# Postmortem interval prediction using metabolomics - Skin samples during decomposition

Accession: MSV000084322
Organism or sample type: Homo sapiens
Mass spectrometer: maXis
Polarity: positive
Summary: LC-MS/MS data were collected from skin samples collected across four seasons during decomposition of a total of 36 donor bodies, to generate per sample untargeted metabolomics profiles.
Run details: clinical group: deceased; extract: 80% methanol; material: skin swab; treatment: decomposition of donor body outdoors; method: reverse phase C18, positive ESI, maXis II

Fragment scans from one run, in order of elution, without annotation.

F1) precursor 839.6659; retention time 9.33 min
MAJOR (> 20 %): 680.6128; 839.6636
MODERATE (5–20 %): 101.0924; 108.0759; 227.2016; 261.2111; 278.2491; 291.2176; 296.2597; 337.1140; 339.9462; 375.3702; 662.5511; 662.6056; 680.5073; 681.6271; 835.6454; 837.6151

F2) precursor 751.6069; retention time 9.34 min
MAJOR (> 20 %): 751.6049
MODERATE (5–20 %): 283.2616; 284.2661; 749.5408
MINOR (≤ 5 %): 90.8587; 99.0833; 174.2047; 211.1015; 227.1823; 284.2316; 285.2065; 411.3592; 425.3745; 427.2630; 470.3513; 563.9816; 567.4405; 749.5786

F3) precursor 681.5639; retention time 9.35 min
MAJOR (> 20 %): 365.1343; 681.5636
MODERATE (5–20 %): 337.1057; 366.1384; 679.5488
MINOR (≤ 5 %): 117.0841; 283.2589; 284.2677; 307.2559; 309.2715; 338.1133; 365.0232; 365.0614; 366.0699; 367.1451; 379.2631; 428.3703; 679.4309

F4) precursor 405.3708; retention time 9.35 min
MAJOR (> 20 %): 405.3761
MODERATE (5–20 %): 163.0757; 167.1078; 176.1074; 178.9650; 181.1276; 191.1801; 223.1549; 237.1933; 238.1757; 251.2029; 258.2376; 309.2630; 311.2480; 349.3135
MINOR (≤ 5 %): 169.0894; 312.9190

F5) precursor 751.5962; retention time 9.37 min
MAJOR (> 20 %): 751.6031
MODERATE (5–20 %): 227.2017; 283.2599; 284.2673; 748.6525
MINOR (≤ 5 %): 227.1394; 283.2215; 284.2367; 309.2774; 310.2769; 316.2321; 399.3358; 503.3795; 623.4378; 691.5656; 711.9443; 747.5610; 747.6864

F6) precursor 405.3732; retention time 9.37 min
MAJOR (> 20 %): 153.0815; 163.0589; 195.1108; 204.1774; 277.2450; 405.3713
MODERATE (5–20 %): 105.0298; 143.8311; 159.1232; 165.0911; 167.0738; 167.0959; 181.1252; 214.1512; 237.1678; 257.2239; 337.0903; 360.3699

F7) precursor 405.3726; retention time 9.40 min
MAJOR (> 20 %): 163.0733; 405.3721
MODERATE (5–20 %): 97.0982; 109.0942; 124.0627; 125.1361; 140.0622; 164.0542; 164.0757; 197.1346; 201.1437; 233.1964; 295.1938; 339.1039; 347.2949; 378.9777; 389.3161; 403.1494

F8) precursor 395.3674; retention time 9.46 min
MAJOR (> 20 %): 95.0908; 97.0923; 107.0839; 121.0972; 125.0870; 147.1219; 149.1317; 159.1156; 163.1441; 191.1347; 222.2155; 241.1870; 267.1787; 283.1355; 337.1018; 377.3078; 378.2737; 393.3676

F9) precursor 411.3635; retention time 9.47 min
MAJOR (> 20 %): 95.0882; 97.1043; 109.0871; 111.1105; 121.0621; 125.1278; 127.1122; 139.1348; 139.1506; 161.1014; 170.2024; 185.1357; 217.1480; 225.0397; 233.1783; 239.2167; 259.1823; 277.2793

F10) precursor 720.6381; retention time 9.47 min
MAJOR (> 20 %): 283.2621; 284.2672; 720.6362
MODERATE (5–20 %): 101.0919; 283.1894; 379.2472; 411.3552
MINOR (≤ 5 %): 198.1129; 215.1871; 269.2039; 295.2388; 310.2046; 438.7708; 443.3611; 505.3454; 660.5374; 671.3503; 717.5158

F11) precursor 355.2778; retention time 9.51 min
MAJOR (> 20 %): 261.1838; 310.3242

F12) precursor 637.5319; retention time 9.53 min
MAJOR (> 20 %): 637.5366
MINOR (≤ 5 %): 97.0644; 131.0882; 251.2403; 284.2734; 321.1980; 325.2057; 327.2198; 337.1055; 338.1064; 411.3831; 429.3357; 442.4676; 533.3177; 634.5613; 635.4364; 635.4728; 635.5192

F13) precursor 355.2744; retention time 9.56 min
MAJOR (> 20 %): 355.2794
MODERATE (5–20 %): 310.1676; 353.3342
MINOR (≤ 5 %): 287.3349

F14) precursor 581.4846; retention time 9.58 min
MAJOR (> 20 %): 111.1165; 153.1183; 203.1602; 239.1400; 241.1192; 261.2241; 264.2734; 267.1429; 281.2353; 281.2567; 299.2577; 411.3286; 412.3837; 543.4006; 564.5050; 579.3646; 579.4705; 579.5060

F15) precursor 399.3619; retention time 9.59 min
MAJOR (> 20 %): 97.0635; 109.0594; 399.3590
MODERATE (5–20 %): 97.0967; 108.0618; 131.0744; 159.1173; 177.1314; 207.2105; 211.1568; 217.1922; 227.1380; 231.2139; 263.0921; 273.2195; 285.2668; 297.2495; 311.2592

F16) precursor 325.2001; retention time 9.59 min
MAJOR (> 20 %): 325.1971
MODERATE (5–20 %): 167.1017; 261.8915; 279.8968; 279.9265

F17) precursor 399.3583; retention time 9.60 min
MAJOR (> 20 %): 399.3564
MODERATE (5–20 %): 95.0829; 97.1011; 111.1142; 147.1064; 163.1112; 177.1172; 177.1282; 225.0865; 233.1851; 236.2157; 247.2403; 268.2039; 285.2274; 337.0618; 341.3110; 351.1683; 397.3857

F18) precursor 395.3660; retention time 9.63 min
MAJOR (> 20 %): 95.0746; 107.0829; 121.0913; 135.0354; 145.0959; 147.1071; 157.0941; 159.1144; 186.0075; 193.1114; 195.1203; 205.1233; 283.2404; 291.2767; 294.0413; 297.2606; 323.2058; 337.1013

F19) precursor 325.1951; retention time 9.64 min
MAJOR (> 20 %): 325.1910
MODERATE (5–20 %): 230.9177; 252.0350; 267.1303; 284.9108; 301.0311
MINOR (≤ 5 %): 243.8945; 267.1726

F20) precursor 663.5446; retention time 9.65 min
MAJOR (> 20 %): 284.2556; 663.5406
MODERATE (5–20 %): 100.0716; 155.0622; 163.1356; 175.1297; 209.1174; 227.1969; 255.1186; 278.1367; 281.2113; 283.2595; 295.1541; 325.1965; 337.0959; 365.1297; 441.3259; 661.2972

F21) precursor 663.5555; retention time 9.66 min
MAJOR (> 20 %): 663.5537
MODERATE (5–20 %): 81.9085; 189.1671; 241.2135; 252.2431; 255.1214; 283.2637; 284.2676; 285.1307; 309.2818; 310.2778; 311.2784; 343.2083; 661.4587; 661.5026
MINOR (≤ 5 %): 201.1030; 283.2242; 660.5854

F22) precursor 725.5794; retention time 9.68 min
MAJOR (> 20 %): 725.5864
MODERATE (5–20 %): 284.2708; 723.5758
MINOR (≤ 5 %): 97.0693; 115.0798; 142.0489; 175.0867; 191.1291; 203.1451; 231.2098; 295.2272; 309.2755; 311.2766; 412.2761; 469.3510; 672.5898; 722.4514; 723.5314

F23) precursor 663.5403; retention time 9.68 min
MAJOR (> 20 %): 663.5471
MODERATE (5–20 %): 113.0585; 233.1538; 241.2077; 283.2587; 284.2639; 661.5095
MINOR (≤ 5 %): 227.2012; 228.1537; 267.1472; 283.1974; 283.2311; 310.2995; 311.2874; 329.2464; 363.2858; 648.3416; 661.4690

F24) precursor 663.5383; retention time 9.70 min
MAJOR (> 20 %): 175.1009; 242.2015; 255.2257; 266.2802; 283.2601; 284.2451; 311.2672; 337.0947; 365.1418; 370.3775; 379.2362; 407.2955; 495.8258; 530.4915; 650.5408; 660.4619; 660.5953; 661.5455

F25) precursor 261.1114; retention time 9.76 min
MAJOR (> 20 %): 261.1089
MODERATE (5–20 %): 112.0481

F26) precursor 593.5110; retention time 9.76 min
MAJOR (> 20 %): 593.5073
MODERATE (5–20 %): 167.1002; 263.2567; 309.2674; 315.2589; 338.0776; 365.1413
MINOR (≤ 5 %): 309.2918; 310.2994; 320.2737; 337.1127; 367.0951; 564.4677; 577.4619; 590.4879; 591.3640; 591.4797

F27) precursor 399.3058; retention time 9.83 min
MAJOR (> 20 %): 97.1049; 233.0798; 399.3005
MODERATE (5–20 %): 154.1630; 161.1363; 197.1261; 205.1054; 337.0305; 381.4015; 397.3460
MINOR (≤ 5 %): 209.1196

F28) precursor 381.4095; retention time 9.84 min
MAJOR (> 20 %): 95.0827; 97.1011; 111.1214; 125.1379; 163.0788; 167.1588; 167.1864; 197.2026; 204.1830; 233.2208; 295.1657; 364.1602

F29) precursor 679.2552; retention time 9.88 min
MAJOR (> 20 %): 337.1007; 365.1369; 366.1405
MODERATE (5–20 %): 283.2574; 338.1084
MINOR (≤ 5 %): 367.1330; 676.6484; 677.5787; 677.6262

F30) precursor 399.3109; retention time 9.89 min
MAJOR (> 20 %): 399.3119
MODERATE (5–20 %): 111.0859; 183.1269; 187.0034; 243.2071; 252.8828; 300.1586; 313.8617; 337.1083; 397.2949; 397.3869
MINOR (≤ 5 %): 182.8273

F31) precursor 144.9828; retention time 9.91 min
MAJOR (> 20 %): 103.9388; 103.9568; 121.0906; 121.9668; 131.9584

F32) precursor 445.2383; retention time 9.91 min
MAJOR (> 20 %): 443.3243; 445.2379
MODERATE (5–20 %): 179.0723; 220.0114; 233.0818; 259.0381; 280.1518; 315.0815; 315.1222; 318.1100; 333.0999; 343.1201; 343.1620; 443.2566
MINOR (≤ 5 %): 234.0735; 345.1850; 400.7307

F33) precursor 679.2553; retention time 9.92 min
MAJOR (> 20 %): 337.1065; 365.1357
MODERATE (5–20 %): 338.1088; 366.1386
MINOR (≤ 5 %): 226.9456; 337.0078; 338.0515; 339.1329; 367.1459; 476.9041

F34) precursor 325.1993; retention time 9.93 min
MAJOR (> 20 %): 158.9604; 325.2040
MODERATE (5–20 %): 179.0704; 191.0659; 208.9142; 237.1162; 307.1502; 307.9705; 321.9685

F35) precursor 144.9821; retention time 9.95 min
MAJOR (> 20 %): 121.9649; 144.9799
MODERATE (5–20 %): 84.9565; 92.9490; 103.9594; 116.9555; 116.9729; 118.9694; 119.9795; 123.9639; 131.9574; 132.9651; 133.9723; 134.9564; 135.9683; 135.9993
MINOR (≤ 5 %): 128.9641; 131.9719

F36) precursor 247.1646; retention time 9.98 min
MAJOR (> 20 %): 124.0871; 247.1618
MODERATE (5–20 %): 108.0641; 123.8906; 159.9743; 165.1097; 178.9754; 206.1391; 206.9264; 208.8583; 209.8858; 210.9165; 215.0110; 226.8893; 228.9078; 238.9053
MINOR (≤ 5 %): 125.0809; 197.8898

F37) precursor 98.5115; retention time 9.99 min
MAJOR (> 20 %): 86.9830; 87.0033; 90.9533; 96.0107
MODERATE (5–20 %): 92.9466

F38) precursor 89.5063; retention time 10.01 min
MAJOR (> 20 %): 87.0042
MODERATE (5–20 %): 78.0015
